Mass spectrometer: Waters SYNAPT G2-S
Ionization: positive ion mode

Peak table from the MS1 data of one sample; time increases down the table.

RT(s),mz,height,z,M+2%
853,736.538,6.4e3,-,-
853,517.459,5.4e3,-,-
853,269.248,5.2e3,-,-
853,738.622,5.1e3,-,-
853,692.490,5.1e3,-,-
853,696.574,4.7e3,-,-
853,550.664,4.3e3,-,-
856,467.373,1.6e4,-,-
856,739.567,1.2e4,1,-
856,740.637,1.2e4,1,-
856,548.472,5.1e3,-,-
856,678.475,4.6e3,-,-
859,771.609,1.3e4,-,-
859,787.585,1.3e4,1,-
859,550.598,1.2e4,-,-
859,610.183,1.0e4,-,-
859,441.321,9.4e3,-,-
859,587.465,6.8e3,-,-
859,575.467,6.6e3,-,-
859,397.295,6.3e3,-,-
859,576.474,5.6e3,-,-
859,701.533,5.3e3,-,-
859,763.549,5.1e3,-,-
862,537.534,1.7e4,-,-
862,728.491,1.6e4,1,-
862,743.455,1.4e4,1,-
862,493.389,1.2e4,-,-
862,689.529,1.2e4,1,-
862,792.668,1.1e4,-,-
862,729.564,1.0e4,-,-
862,577.480,9.6e3,-,-
862,675.511,9.3e3,-,-
862,538.522,8.7e3,-,-
862,715.545,7.1e3,-,-
862,717.507,5.9e3,-,-
862,869.668,5.1e3,-,-
862,551.541,5.1e3,-,-
862,601.479,5.0e3,-,-
862,325.273,4.2e3,-,-
865,589.479,1.4e4,1,-
865,439.341,1.2e4,-,-
865,737.564,1.2e4,-,-
865,726.622,1.1e4,-,-
865,559.514,9.0e3,-,-
865,665.529,8.5e3,-,-
865,732.580,8.1e3,-,-
865,469.351,7.9e3,-,-
865,605.459,7.7e3,-,-
865,681.600,7.4e3,-,-
865,670.558,6.8e3,-,-
865,393.209,5.3e3,-,-
865,536.475,5.3e3,-,-
865,710.592,4.9e3,-,-
865,631.893,4.8e3,-,-
868,641.511,1.4e4,1,-
868,615.495,1.4e4,1,-
868,483.368,1.1e4,-,-
868,327.289,8.2e3,-,-
868,579.360,8.0e3,-,-
868,743.576,5.0e3,-,-
868,823.623,4.8e3,-,-
873,632.540,1.3e4,1,-
873,602.522,8.1e3,-,-
873,564.505,6.4e3,-,-
873,777.548,5.6e3,-,-
873,109.101,5.1e3,-,-
873,296.294,5.1e3,-,-
876,660.501,1.4e4,-,-
876,603.496,1.1e4,-,-
876,593.551,8.7e3,-,-
876,777.561,6.2e3,-,-
876,793.592,5.7e3,-,-
876,573.519,4.5e3,-,-
879,660.486,1.3e4,-,-
879,775.591,1.0e4,1,-
879,791.568,7.2e3,-,-
879,481.392,6.2e3,-,-
879,553.509,5.2e3,-,-
879,760.610,4.8e3,-,-
882,682.599,1.4e4,-,-
882,409.331,8.1e3,-,-
882,876.799,7.5e3,-,-
882,713.565,7.2e3,-,-
882,511.398,6.0e3,-,-
882,549.521,5.3e3,-,-
882,805.595,5.0e3,-,-
882,801.600,5.0e3,-,-
885,768.669,1.0e4,-,-
885,633.507,7.7e3,-,-
885,668.653,7.4e3,-,-
885,708.612,7.0e3,-,-
885,495.403,6.9e3,-,-
885,649.476,6.5e3,-,-
885,468.381,6.0e3,-,-
885,599.535,5.1e3,-,-
885,629.548,4.7e3,-,-
885,811.645,4.4e3,-,-
888,789.607,1.5e4,1,-
888,773.622,1.4e4,1,-
888,591.533,9.4e3,-,-
888,799.638,7.2e3,-,-
888,648.627,6.4e3,-,-
888,675.552,5.6e3,-,-
891,158.154,8.3e3,-,-
891,596.596,8.2e3,-,-
891,815.613,7.9e3,-,-
891,791.560,7.1e3,-,-
891,902.815,7.1e3,-,-
891,397.328,6.2e3,-,-
891,701.563,5.8e3,-,-
894,339.111,9.0e3,-,-
894,759.607,8.9e3,-,-
894,411.396,6.8e3,-,-
894,754.653,5.9e3,-,-
894,728.589,5.5e3,-,-
894,601.551,5.2e3,-,-
897,909.695,9.1e3,-,-
897,853.724,7.9e3,-,-
897,829.632,5.9e3,-,-
897,633.580,5.6e3,-,-
897,937.638,5.5e3,-,-
902,479.481,1.6e4,-,-
902,880.752,1.1e4,-,-
902,653.406,7.8e3,-,-
902,577.553,5.8e3,-,-
902,591.568,5.5e3,-,-
902,104.107,5.2e3,-,-
902,603.569,4.7e3,-,-
902,675.920,4.6e3,-,-
902,239.149,4.6e3,-,-
905,885.699,1.4e4,-,-
905,273.258,9.9e3,-,-
905,855.649,6.2e3,-,-
905,917.714,5.1e3,-,-
905,579.569,5.1e3,-,-
905,533.386,4.7e3,-,-
905,881.666,4.7e3,-,-
908,757.574,1.6e4,1,-
908,736.644,1.5e4,1,-
908,731.561,1.5e4,1,-
908,710.628,1.5e4,1,-
908,814.675,7.2e3,-,-
908,813.653,7.1e3,-,-
908,621.581,6.0e3,-,-
908,853.688,5.9e3,-,-
908,456.317,4.9e3,-,-
911,741.599,1.7e4,1,-
911,801.654,9.3e3,1,64
911,577.416,7.9e3,-,-
911,827.669,7.0e3,-,-
911,839.669,6.4e3,-,-
911,349.183,6.2e3,-,-
911,400.254,4.8e3,-,-
914,783.587,1.3e4,1,-
914,762.659,1.3e4,1,-
914,721.477,9.2e3,1,-
914,383.330,8.4e3,-,-
914,768.614,7.6e3,-,-
914,843.648,7.5e3,-,-
914,719.557,6.4e3,-,-
914,698.628,5.2e3,-,-
917,745.575,1.6e4,1,-
917,911.708,1.6e4,1,-
917,724.643,1.4e4,1,-
917,895.732,1.4e4,-,-
917,855.738,1.1e4,-,-
917,841.683,1.1e4,-,-
917,881.755,8.8e3,-,-
917,676.657,8.6e3,-,-
917,956.862,8.5e3,-,-
917,937.725,8.5e3,-,-
917,869.663,7.4e3,-,-
917,631.392,7.0e3,-,-
917,703.580,7.0e3,-,-
917,605.584,6.4e3,-,-
917,551.467,5.7e3,-,-
920,493.497,1.3e4,-,-
920,857.667,9.9e3,1,-
920,883.680,9.0e3,1,-
920,803.614,7.2e3,-,-
920,787.639,6.6e3,-,-
920,782.692,6.6e3,-,-
923,635.596,1.5e4,-,-
923,829.686,1.2e4,-,-
923,867.701,1.0e4,1,-
923,828.691,9.8e3,-,-
923,849.624,8.6e3,-,-
923,855.700,8.6e3,-,-
923,816.680,7.5e3,-,-
923,833.653,7.1e3,-,-
923,935.706,5.5e3,-,-
923,537.453,5.2e3,-,-
923,831.702,5.1e3,-,-
926,916.737,1.2e4,-,-
926,661.612,1.2e4,-,-
926,908.789,1.2e4,-,-
926,859.680,1.1e4,-,-
926,921.695,9.3e3,-,-
926,893.719,8.9e3,-,-
926,701.602,8.3e3,-,-
926,565.483,7.0e3,-,-
926,788.674,6.5e3,-,-
926,919.732,6.1e3,-,-
931,869.712,1.2e4,-,-
931,660.664,9.3e3,-,-
931,844.701,7.8e3,-,-
931,813.692,5.6e3,-,-
934,649.613,1.7e4,1,-
934,255.232,1.5e4,-,-
934,465.393,1.4e4,-,-
934,845.664,1.3e4,-,-
934,796.703,7.8e3,-,-
934,830.692,7.5e3,-,-
934,939.737,6.9e3,-,-
937,871.679,1.4e4,1,-
937,453.394,1.3e4,-,-
937,491.409,1.2e4,-,-
937,887.653,9.8e3,-,-
937,618.516,6.4e3,-,-
937,106.037,6.2e3,-,-
940,866.722,1.5e4,1,-
940,675.628,1.2e4,-,-
940,724.715,1.1e4,-,-
940,845.712,6.3e3,-,-
940,883.733,5.9e3,-,-
943,921.753,1.6e4,-,-
943,857.724,1.5e4,1,-
943,367.334,1.1e4,-,-
943,559.543,1.1e4,-,-
943,439.414,7.3e3,-,-
943,167.034,6.1e3,-,-
946,877.658,1.3e4,1,-
946,505.424,1.2e4,-,-
946,703.621,1.0e4,-,-
946,861.681,1.0e4,-,-
946,810.722,9.3e3,-,-
949,503.107,1.6e4,-,-
949,831.648,1.3e4,1,-
949,547.543,1.3e4,-,-
949,425.399,9.5e3,-,-
952,851.653,1.5e4,1,-
952,689.644,1.5e4,-,-
952,1079.866,1.3e4,-,-
952,993.760,8.5e3,-,-
952,409.382,6.1e3,-,-
955,996.797,1.5e4,-,-
955,593.512,5.9e3,-,-
959,703.658,1.1e4,-,-
966,965.837,1.7e4,1,-
966,587.575,1.0e4,-,-
966,479.445,9.3e3,-,-
969,1021.802,1.6e4,1,-
969,1107.896,1.2e4,1,-
969,889.722,1.2e4,-,-
969,559.471,9.2e3,-,-
969,297.242,8.2e3,-,-
972,549.558,1.5e4,1,-
972,818.658,1.4e4,-,-
972,237.222,1.2e4,-,-
972,575.574,8.7e3,-,-
972,109.101,5.1e3,-,-
978,915.739,1.3e4,-,-
981,219.211,1.3e4,-,-
981,481.461,9.0e3,-,-
984,1049.833,1.4e4,-,-
984,325.274,1.2e4,-,-
984,507.476,9.3e3,-,-
988,936.803,1.6e4,-,-
994,223.064,9.8e3,-,-
998,912.796,1.6e4,-,-
998,135.117,7.4e3,-,-
998,121.101,5.4e3,-,-
1001,509.490,8.2e3,-,-
1004,495.476,1.3e4,-,-
1004,919.771,1.2e4,-,-
1007,577.414,6.2e3,-,-
1010,1061.890,1.6e4,1,-
1017,273.258,6.4e3,-,-
1020,535.507,1.5e4,-,-
1023,942.847,1.7e4,-,-
1026,657.580,1.3e4,-,-
1026,549.523,1.1e4,-,-
1026,877.727,9.8e3,-,-
1033,358.367,7.3e3,-,-
1033,893.699,6.9e3,-,-
1036,411.396,1.4e4,-,-
1036,645.581,1.2e4,-,-
1036,853.670,7.6e3,-,-
1036,839.654,7.3e3,-,-
1036,336.326,7.0e3,-,-
1036,817.714,6.9e3,-,-
1039,508.444,8.8e3,-,-
1039,837.694,8.4e3,-,-
1039,798.665,7.2e3,-,-
1039,682.497,6.8e3,-,-
1039,828.657,6.7e3,-,-
1042,605.585,1.3e4,-,-
1042,571.428,7.3e3,-,-
1042,303.305,6.6e3,-,-
1046,1005.825,1.1e4,-,-
1049,673.612,1.3e4,-,-
1049,283.282,6.8e3,-,-
1052,977.849,1.7e4,-,-
1061,701.644,1.4e4,-,-
1061,453.430,1.2e4,-,-
1061,667.979,7.0e3,-,-
1064,729.675,1.1e4,-,-
1075,653.570,9.9e3,-,-
1087,757.705,1.0e4,-,-
1093,798.742,1.1e4,-,-
1093,563.539,1.1e4,-,-
1104,411.395,7.2e3,-,-
1107,164.079,1.1e4,-,-
1107,591.569,1.0e4,-,-
1110,1039.956,1.5e4,-,-
1113,371.055,1.4e4,-,-
1113,897.779,6.9e3,-,-
1113,366.373,6.6e3,-,-
1116,1053.970,1.5e4,-,-
1116,1069.945,1.3e4,-,-
1116,227.200,1.0e4,-,-
1116,798.665,7.6e3,-,-
1116,788.680,7.6e3,-,-
1116,758.220,7.6e3,-,-
1116,877.724,7.5e3,-,-
1116,593.591,6.9e3,-,-
1119,803.783,1.5e4,1,-
1119,837.693,7.7e3,-,-
1122,287.237,1.2e4,-,-
1122,817.799,9.2e3,-,-
1122,305.247,8.3e3,-,-
1122,682.496,7.4e3,-,-
1125,754.689,6.0e3,-,-
1128,256.263,9.1e3,-,-
1128,427.304,8.4e3,-,-
1128,441.321,7.0e3,-,-
1128,617.511,6.5e3,-,-
1133,388.254,1.3e4,-,-
1133,415.255,1.2e4,-,-
1133,868.686,9.3e3,-,-
1133,113.133,7.7e3,-,-
1133,786.665,7.6e3,-,-
1133,871.764,7.5e3,-,-
1133,577.414,7.2e3,-,-
1133,929.666,6.4e3,-,-
1133,621.440,6.2e3,-,-
1136,488.358,1.1e4,-,-
1136,358.368,7.7e3,-,-
1136,860.715,7.3e3,-,-
1136,444.333,6.7e3,-,-
1139,371.228,1.7e4,-,-
1139,258.279,8.8e3,-,-
1139,905.682,7.4e3,-,-
1139,229.086,7.2e3,-,-
1139,552.332,6.5e3,-,-
1139,638.470,5.8e3,-,-
1142,620.435,1.5e4,-,-
1142,503.107,1.2e4,-,-
1142,643.525,1.0e4,-,-
1142,684.203,7.9e3,-,-
1142,708.488,7.1e3,-,-
1142,152.989,5.9e3,-,-
1145,430.090,1.3e4,-,-
1145,431.086,8.4e3,-,-
1145,283.282,8.2e3,-,-
1145,393.299,7.9e3,-,-
1145,303.305,7.9e3,-,-
1145,336.326,7.7e3,-,-
1148,223.064,1.2e4,-,-
1148,445.120,1.1e4,-,-
1148,371.102,8.9e3,-,-
1148,341.018,8.6e3,-,-
1148,660.485,7.9e3,-,-
1148,221.085,7.9e3,-,-
1148,704.508,7.3e3,-,-
1148,268.263,6.5e3,-,-
1148,604.353,6.3e3,-,-
1148,717.465,5.7e3,-,-
1151,532.384,1.6e4,-,-
1151,520.332,1.3e4,-,-
1151,469.330,8.8e3,-,-
1151,886.732,7.3e3,1,-
1151,106.037,7.1e3,-,-
1154,428.373,1.5e4,-,-
1154,455.314,1.4e4,-,-
1154,304.300,1.4e4,-,-
1154,312.362,1.2e4,-,-
1154,402.357,1.1e4,-,-
1154,298.347,9.6e3,-,-
1154,711.504,9.4e3,2,-
1154,667.979,9.2e3,-,-
1154,388.393,8.7e3,-,-
1154,881.701,8.6e3,-,-
1154,240.232,8.5e3,-,-
1154,789.631,8.5e3,-,-
1154,645.967,8.0e3,-,-
1154,733.519,7.9e3,2,-
1154,593.943,7.0e3,-,-
1154,326.378,6.9e3,-,-
1154,814.640,6.8e3,-,-
